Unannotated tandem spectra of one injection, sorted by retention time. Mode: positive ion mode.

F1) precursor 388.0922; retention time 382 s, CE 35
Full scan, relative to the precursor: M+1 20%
135.1003 100.0
297.9596 91.9
151.0917 23.0
118.9332 15.8
136.1001 11.8
133.0920 9.9
134.1007 6.9
289.0503 5.9
370.0894 5.9
369.3315 4.1
115.1448 3.5
342.2773 3.1
326.2751 3.0
137.0434 2.9

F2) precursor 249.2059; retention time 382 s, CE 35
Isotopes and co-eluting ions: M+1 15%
173.0026 100.0
115.0384 29.1
117.0795 12.5
231.0301 7.6
175.0458 6.9
101.0368 6.3
133.0215 1.9
191.0907 1.0

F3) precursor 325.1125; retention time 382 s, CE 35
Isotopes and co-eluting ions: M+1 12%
268.1312 100.0
289.0207 24.9
269.2059 19.7
270.9742 9.2
288.3303 7.7
307.0794 6.1
259.0111 5.6
163.0141 4.4
127.0605 4.2
212.0735 3.3
145.1412 3.0
253.0978 3.0
229.0964 2.4
246.9864 1.9

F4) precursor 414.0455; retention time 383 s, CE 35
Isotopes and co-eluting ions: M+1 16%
324.0446 100.0
346.0498 23.7
395.9297 18.7
367.9056 17.3
395.2667 13.1
354.1477 9.0
396.8351 5.8
339.3745 4.6
325.1877 4.4
351.1799 4.1
357.8038 4.1
301.2674 3.6
326.2178 2.9
365.9013 2.7

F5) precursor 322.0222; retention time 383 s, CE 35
304.1220 100.0
303.2040 81.6
275.8992 43.9
250.2252 43.7
258.1011 43.1
265.2137 30.2
231.8344 25.0
263.0640 24.4
285.7053 24.3
313.0168 21.0
266.0653 20.0
262.0204 16.4
291.7735 14.7
189.0491 12.4

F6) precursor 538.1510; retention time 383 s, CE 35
520.8711 100.0
519.8417 79.2
281.0296 55.0
283.1186 50.5
358.1518 38.4
401.8704 38.1
505.2398 35.6
447.7872 25.4
469.5696 24.6
470.2083 23.4
504.1705 20.4
493.5419 19.5
222.0512 15.8
400.4091 15.7

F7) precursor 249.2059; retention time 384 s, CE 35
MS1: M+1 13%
172.9888 100.0
115.0132 30.1
117.0307 13.8
174.9664 6.6
231.0638 5.9
101.1185 4.4
133.0654 1.2

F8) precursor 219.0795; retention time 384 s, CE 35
186.9281 100.0
203.1719 60.4
201.2065 57.0
173.0667 50.3
161.0606 46.2
175.0328 41.0
191.0402 34.9
159.1237 26.7
157.1478 21.2
163.1358 18.9
176.9993 13.8
147.1238 12.2
178.0206 11.6
149.1517 11.3

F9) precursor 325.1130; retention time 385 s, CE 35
268.1310 100.0
269.1363 18.8
288.8815 5.7
307.0878 5.0
212.2271 2.9
271.0464 2.4
162.9732 1.6
259.0323 1.6
278.9874 1.3
229.0720 1.3
145.0435 1.1
135.1712 1.1
127.1040 1.0

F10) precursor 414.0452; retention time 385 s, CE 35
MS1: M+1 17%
323.9576 100.0
339.1633 95.1
395.6618 70.3
345.8955 41.4
377.9774 26.4
353.9184 26.2
357.1963 22.9
325.1615 20.7
398.3567 14.6
397.0207 13.5
326.0712 12.8
326.9832 12.6
272.0933 12.3
338.0731 10.6

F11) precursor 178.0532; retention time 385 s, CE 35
88.0678 100.0
91.1093 14.3
116.0367 1.6
73.0092 1.1

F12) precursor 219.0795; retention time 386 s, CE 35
186.9907 100.0
201.1200 63.4
173.0395 55.8
175.0232 49.9
203.1910 44.1
177.0842 38.6
161.0273 35.1
178.1048 34.1
156.9321 31.4
191.1616 30.6
163.1718 20.6
169.0683 20.5
198.0753 18.4
145.1739 14.2

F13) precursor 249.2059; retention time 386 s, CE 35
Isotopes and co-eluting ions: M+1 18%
173.0698 100.0
115.0121 33.1
117.0681 12.8
174.8702 7.3
101.0585 7.2
231.1647 5.7
205.0847 3.4
189.1336 2.7
191.0016 1.9
193.1273 1.6
132.9789 1.4
221.0461 1.3

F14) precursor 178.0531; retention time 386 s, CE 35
88.0399 100.0
91.0900 12.4
73.1424 1.1
116.1629 1.1

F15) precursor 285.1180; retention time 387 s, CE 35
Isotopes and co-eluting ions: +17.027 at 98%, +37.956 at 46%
269.0035 100.0
123.1657 82.6
243.2852 78.8
223.0571 65.4
267.1122 53.4
147.1579 34.9
225.2336 25.6
211.2251 21.6
155.1819 21.2
161.1016 18.3
87.1114 16.3
213.1940 15.9
257.0557 14.1
241.2451 12.1

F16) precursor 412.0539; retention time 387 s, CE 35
395.7305 100.0
343.8909 64.3
393.9695 61.9
397.2002 60.0
352.2412 41.1
322.0255 35.1
323.0157 35.1
381.1537 35.1
295.2479 32.9
392.9135 31.1
365.9797 29.2
279.7603 27.4
240.1681 27.1
369.2727 26.3

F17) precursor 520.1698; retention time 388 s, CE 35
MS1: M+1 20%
178.0478 100.0
357.8445 9.3
339.9012 9.0
339.1932 5.4
357.1346 5.0
281.1301 4.5
503.9005 3.6
282.1048 3.4
501.9561 2.2
502.8321 1.3
299.0203 1.2

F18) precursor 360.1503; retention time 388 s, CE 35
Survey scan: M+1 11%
324.8099 100.0
342.8661 63.0
289.0581 16.8
324.1675 16.5
342.1427 12.7
127.0738 7.3
145.0363 5.3
163.0800 5.1
198.0906 4.9
180.1521 4.6
307.1558 4.4
288.2935 3.8
259.0617 3.0
323.3417 2.9

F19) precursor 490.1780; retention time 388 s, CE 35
148.1471 100.0
362.7124 17.5
362.0484 14.3
472.0274 5.6
348.4157 3.9
473.0565 2.9
391.8573 2.8
318.0427 2.6
412.1429 2.4
453.8810 2.4
318.6766 2.1
361.1664 1.7
281.0305 1.7
375.1226 1.6

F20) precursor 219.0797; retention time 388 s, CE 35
198.1549 100.0
187.0043 32.7
145.0469 18.3
201.1673 17.1
189.0255 15.3
173.0563 14.5
175.0461 14.2
163.0754 14.2
191.1462 9.2
169.0489 6.5
160.9861 5.4
132.9997 4.5
178.0577 4.3
157.0884 4.3

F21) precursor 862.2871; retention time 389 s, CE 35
844.5593 100.0
494.8368 79.3
781.5453 52.1
334.0943 43.1

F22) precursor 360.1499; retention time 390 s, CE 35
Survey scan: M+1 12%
324.8530 100.0
342.7430 75.1
324.1507 21.8
289.1073 12.2
306.9597 8.9
198.1272 6.4
162.9201 6.3
180.0309 5.8
127.1420 5.3
306.2415 5.1
259.0461 5.0
276.9596 4.4
145.0967 3.9
341.6634 3.4

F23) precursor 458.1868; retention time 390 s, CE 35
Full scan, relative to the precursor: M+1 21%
295.9343 100.0
440.1651 87.6
378.1047 62.9
172.8795 62.6
277.7984 60.7
367.8550 56.8
386.8810 39.9
384.0647 32.2
337.7540 15.6

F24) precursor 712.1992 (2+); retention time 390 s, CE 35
540.8962 100.0
738.8817 26.8
369.9897 26.1
289.0251 7.3
576.9398 5.4
396.9497 3.6
324.9114 2.5
516.8945 2.2
541.7070 1.8
451.0637 1.6
558.6089 1.2
459.7463 1.2

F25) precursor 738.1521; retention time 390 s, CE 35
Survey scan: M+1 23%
576.0678 100.0
395.8967 97.1
575.3176 81.5
413.9452 58.4
294.1064 55.8
456.0920 53.0
557.7689 50.3
275.9199 28.2
239.9914 24.4
306.0306 23.1
515.8423 21.5
275.0470 13.0
723.0227 11.5
680.7420 11.3

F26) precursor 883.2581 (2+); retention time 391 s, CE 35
711.9111 100.0
541.0880 79.2
369.9688 33.0
343.1175 27.2
738.7377 23.2
660.9224 18.8
702.9297 7.1
601.3941 5.3
516.8072 3.5

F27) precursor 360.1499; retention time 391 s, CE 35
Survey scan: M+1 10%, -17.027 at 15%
324.9921 100.0
342.8979 78.0
324.3423 40.1
288.8885 21.6
306.9044 17.8
276.7047 9.4
180.0620 7.6
145.0346 7.3
258.7770 6.7
342.0929 6.5
198.1191 5.9
163.0421 5.7
127.1389 3.1
306.1176 2.1

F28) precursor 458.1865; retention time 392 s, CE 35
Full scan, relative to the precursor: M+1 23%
376.4505 100.0
325.3908 54.2
440.4100 53.3
326.3884 41.1
351.9582 21.9
438.9596 12.1
295.8415 9.3

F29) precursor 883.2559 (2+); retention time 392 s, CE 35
711.9944 100.0
541.1955 76.5
577.1329 70.0
662.2833 59.0
813.2491 50.3

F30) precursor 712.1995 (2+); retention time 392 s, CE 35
541.0300 100.0
738.9645 33.0
370.0604 27.9
289.0488 9.1
576.9919 8.4
324.9147 4.7
541.6962 2.5
456.8400 2.0
558.8427 1.9
342.8004 1.9
396.7232 1.7
486.7323 1.3
276.9221 1.3

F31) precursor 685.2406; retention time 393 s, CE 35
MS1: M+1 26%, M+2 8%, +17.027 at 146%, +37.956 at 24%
430.0059 100.0
429.1025 45.9
341.9743 43.5
341.0587 42.9
326.0339 38.1
356.1772 24.4
354.9288 21.0
353.4195 13.1
570.1741 12.0
268.1079 11.3
473.4683 11.2
444.9340 9.9
488.8943 8.0
221.9400 7.6

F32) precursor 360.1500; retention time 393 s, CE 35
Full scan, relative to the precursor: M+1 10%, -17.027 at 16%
324.8244 100.0
342.8933 60.0
289.0199 16.2
306.7124 13.0
324.0441 11.1
342.1471 9.9
198.1447 5.8
127.0433 5.4
180.1281 4.4
162.9751 3.3
258.8110 3.1
145.0674 3.0
277.1685 1.4
341.0403 1.1

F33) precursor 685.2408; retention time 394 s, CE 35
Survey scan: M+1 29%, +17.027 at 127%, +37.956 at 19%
429.1747 100.0
430.1080 61.4
342.1587 25.3
355.8737 16.6
341.0629 16.3
324.8641 9.9
290.1455 9.0
343.9507 7.7
513.1793 7.5
476.0499 7.4
371.3211 7.0
357.9837 6.5
224.2612 5.7
668.4586 5.4

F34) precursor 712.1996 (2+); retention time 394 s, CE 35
540.8671 100.0
369.9809 24.6
738.9125 20.6
289.0217 8.7
576.9604 7.2
396.9530 3.6
324.7025 3.2
541.6210 2.2
516.9600 2.0
486.7894 1.8
558.8102 1.4
451.0433 1.1
456.8581 1.1
277.1538 1.0

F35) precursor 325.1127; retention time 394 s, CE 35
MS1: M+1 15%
268.1891 100.0
289.0185 68.4
271.0310 25.7
288.3439 22.0
163.0172 18.8
269.2339 18.2
258.8369 13.5
144.9797 12.6
127.0810 10.7
252.9931 10.4
307.0212 6.7
216.9021 2.6
222.9637 2.4
212.1503 2.3

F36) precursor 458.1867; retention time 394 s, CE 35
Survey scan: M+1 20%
410.0459 100.0
341.9936 75.6
428.1988 57.0
368.9539 48.4
386.4160 34.0
359.1638 19.5
276.2488 14.1
261.1744 12.0
441.2050 9.9

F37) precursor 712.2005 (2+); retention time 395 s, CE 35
540.9205 100.0
369.9533 27.4
738.9193 23.6
288.9237 6.9
576.8837 5.3
396.9600 2.6
324.7418 2.3
516.8739 1.6
306.8622 1.6
558.7975 1.3
276.9984 1.3
541.6592 1.3
450.5656 1.2
279.9785 1.2

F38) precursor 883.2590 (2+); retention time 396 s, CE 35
711.9975 100.0
851.8529 25.2
736.7599 6.8

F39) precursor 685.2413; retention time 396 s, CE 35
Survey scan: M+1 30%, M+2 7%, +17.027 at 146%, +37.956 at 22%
430.0963 100.0
429.0976 89.4
341.0833 71.3
342.0756 58.2
355.1041 28.4
324.9963 20.6
267.0302 19.1
326.1916 17.7
359.3207 16.0
251.0812 12.1
666.3270 10.3
221.0466 9.9
356.0509 8.2
524.2493 7.1

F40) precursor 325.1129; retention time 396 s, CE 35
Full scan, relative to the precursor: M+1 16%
268.1823 100.0
288.9629 42.6
269.2250 17.2
270.9664 14.8
288.2699 13.3
162.9358 12.1
145.0434 8.9
127.0128 6.4
258.9618 5.4
253.1505 4.0
306.9111 3.9
258.2709 3.6
212.1052 3.4
246.8714 2.6

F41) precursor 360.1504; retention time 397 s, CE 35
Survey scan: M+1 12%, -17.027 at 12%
324.7191 100.0
342.8356 55.8
288.9431 13.7
342.0802 9.8
306.8177 8.7
180.0463 4.6
198.0817 4.5
258.9344 4.0
163.0939 3.7
144.9695 2.8
305.9948 2.1

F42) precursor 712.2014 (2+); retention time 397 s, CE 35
541.0242 100.0
739.0366 18.2
369.9950 15.3
576.7818 7.9
288.9633 5.0
396.8886 3.0
324.8350 1.9
276.9792 1.9
486.8382 1.8
451.1188 1.8
738.4221 1.5
306.8564 1.3
1081.0352 1.1
342.9982 1.1

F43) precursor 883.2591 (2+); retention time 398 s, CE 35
711.8815 100.0
540.7922 54.2
821.3542 38.7
601.3470 25.8
818.7020 19.3
610.3953 18.1
280.0523 4.4

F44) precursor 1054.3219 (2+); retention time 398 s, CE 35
771.7897 100.0
793.5439 33.8

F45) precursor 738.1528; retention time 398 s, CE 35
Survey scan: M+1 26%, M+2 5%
395.8910 100.0
576.0766 58.0
413.8545 43.0
456.0471 30.4
557.5756 27.3
722.9517 23.7
575.3176 22.7
323.8545 19.3
294.0388 18.5
515.1863 17.8
276.0349 16.8
516.1052 16.6
485.8734 16.3
567.2172 16.2

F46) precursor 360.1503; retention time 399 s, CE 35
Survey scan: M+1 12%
324.9222 100.0
342.8774 66.1
324.3168 39.6
342.1520 23.6
306.8885 17.6
289.0447 16.0
198.1233 7.6
276.7139 7.3
127.0475 6.4
180.0092 5.3
258.7175 4.9
162.8975 4.8
145.0601 3.9
340.3997 1.2

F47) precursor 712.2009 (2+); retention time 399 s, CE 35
541.0048 100.0
370.0338 26.6
738.9573 22.3
289.1537 7.4
576.9997 6.5
325.0958 4.2
396.7799 4.0
280.1645 3.0
451.0887 2.9
516.8058 2.6
459.7239 2.2
276.8348 1.8
295.2580 1.1

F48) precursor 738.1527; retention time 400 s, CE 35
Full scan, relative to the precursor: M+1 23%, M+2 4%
396.0015 100.0
455.8471 66.5
575.4264 55.4
275.9847 48.7
413.8762 42.9
501.0125 42.8
294.1459 40.5
557.9942 39.3
722.8885 31.6
576.1029 30.7
566.8083 21.9
394.8933 21.2
724.4731 18.5
485.2840 17.0

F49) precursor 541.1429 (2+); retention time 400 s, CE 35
369.9720 100.0
738.9452 71.4
288.9633 29.2
576.9627 19.1
736.6804 13.6
396.9891 5.0
737.8060 5.0
516.8019 4.7
280.0199 4.5
558.8791 3.7
324.7917 3.5
451.2108 2.8
576.1297 2.5
486.9305 2.0

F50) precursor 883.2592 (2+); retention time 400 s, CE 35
937.6600 100.0
649.1956 99.9
791.4265 80.2
808.2330 76.2
720.5660 21.6

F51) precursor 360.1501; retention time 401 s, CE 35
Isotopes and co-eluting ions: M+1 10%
324.9489 100.0
342.8911 75.0
324.2679 30.2
289.0388 17.9
306.7740 14.0
342.0663 13.4
198.1175 6.6
144.9472 6.4
162.9494 6.3
258.8679 5.2
180.0027 4.8
288.2727 2.9
305.2835 1.0

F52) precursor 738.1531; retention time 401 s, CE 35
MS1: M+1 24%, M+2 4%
396.0555 100.0
723.1154 73.4
574.9641 66.8
455.9306 49.7
576.1175 48.1
486.0527 41.8
275.9686 35.8
566.0522 34.6
567.1298 33.9
395.2057 29.8
485.2363 29.1
514.7637 27.5
658.3692 25.3
515.8051 23.4

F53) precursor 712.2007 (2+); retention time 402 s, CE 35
540.9686 100.0
369.9668 23.3
738.8256 14.2
576.9770 6.6
396.8343 5.1
289.1372 5.1
739.4277 4.2
576.1429 2.8
621.9326 1.9
450.9290 1.9
325.0486 1.6
443.4460 1.6
638.5084 1.6
361.2375 1.6

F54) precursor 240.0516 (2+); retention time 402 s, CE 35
199.0130 100.0
221.8431 91.7
195.0311 79.3
202.0676 51.6
224.9629 51.5
211.7582 50.3
134.0901 46.8
204.0200 44.8
182.1665 40.0
132.9255 39.7
166.0843 36.6
169.0376 33.2
168.0183 31.0
144.2084 29.8

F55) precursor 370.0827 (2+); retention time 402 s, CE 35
288.9579 100.0
577.0071 28.7
279.9547 22.2
516.8478 8.4
145.0905 5.0
486.9012 3.9
397.0554 3.8
162.7929 3.8
414.9872 2.6
289.7793 2.6
576.3303 2.1
354.9071 2.0
515.9509 1.7
127.0763 1.6

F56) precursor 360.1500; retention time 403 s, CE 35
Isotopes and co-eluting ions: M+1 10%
324.8451 100.0
343.0220 44.2
342.2669 18.5
288.8225 16.4
324.0950 13.4
276.7329 6.9
198.1770 5.8
258.9394 4.5
163.0664 4.4
127.1247 4.3
307.1365 4.3
180.1178 3.7
144.9344 3.1
258.2429 1.5

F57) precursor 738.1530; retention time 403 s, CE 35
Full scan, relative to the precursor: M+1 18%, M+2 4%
515.6609 100.0
704.3929 61.9
442.1907 48.7
501.2707 44.7
575.7722 41.2
486.2080 39.2
662.8948 39.0
723.1011 37.9
336.0709 31.6
575.0212 28.7
590.1824 27.2
708.3358 22.7
680.8365 22.5
557.8420 20.8

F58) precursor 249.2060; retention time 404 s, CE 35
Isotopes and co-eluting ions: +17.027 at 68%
173.0010 100.0
114.9810 32.6
117.0411 11.2
231.0532 8.7
101.0534 6.9
175.1347 6.5
205.0752 6.0
192.9390 1.9
203.0641 1.6
191.2290 1.5
231.9766 1.2
133.1014 1.2
159.1780 1.2
221.2570 1.1

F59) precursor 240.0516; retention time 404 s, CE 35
203.9652 100.0
195.1460 78.2
211.9382 72.9
230.7547 70.6
222.9097 55.5
166.1131 52.4
167.2184 42.3
168.0876 39.8
202.0127 38.3
222.0178 35.7
217.0307 32.1
176.1596 27.2
199.2048 25.0
197.1992 23.6

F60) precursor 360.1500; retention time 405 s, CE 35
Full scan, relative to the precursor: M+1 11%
324.8530 100.0
342.8067 63.1
324.1665 20.7
289.0816 18.3
342.0368 12.3
306.9883 12.1
162.9214 6.5
145.0391 5.9
198.1343 5.8
276.7699 5.8
180.1242 5.4
258.7968 5.0
306.2094 4.4
127.1698 4.1

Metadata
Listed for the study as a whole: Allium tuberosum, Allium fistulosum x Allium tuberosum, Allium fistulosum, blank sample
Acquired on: LTQ-FT (Thermo Fisher Scientific)
This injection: cultivar: Nissatonegi; tissue: leaf; organism: Allium fistulosum
Study: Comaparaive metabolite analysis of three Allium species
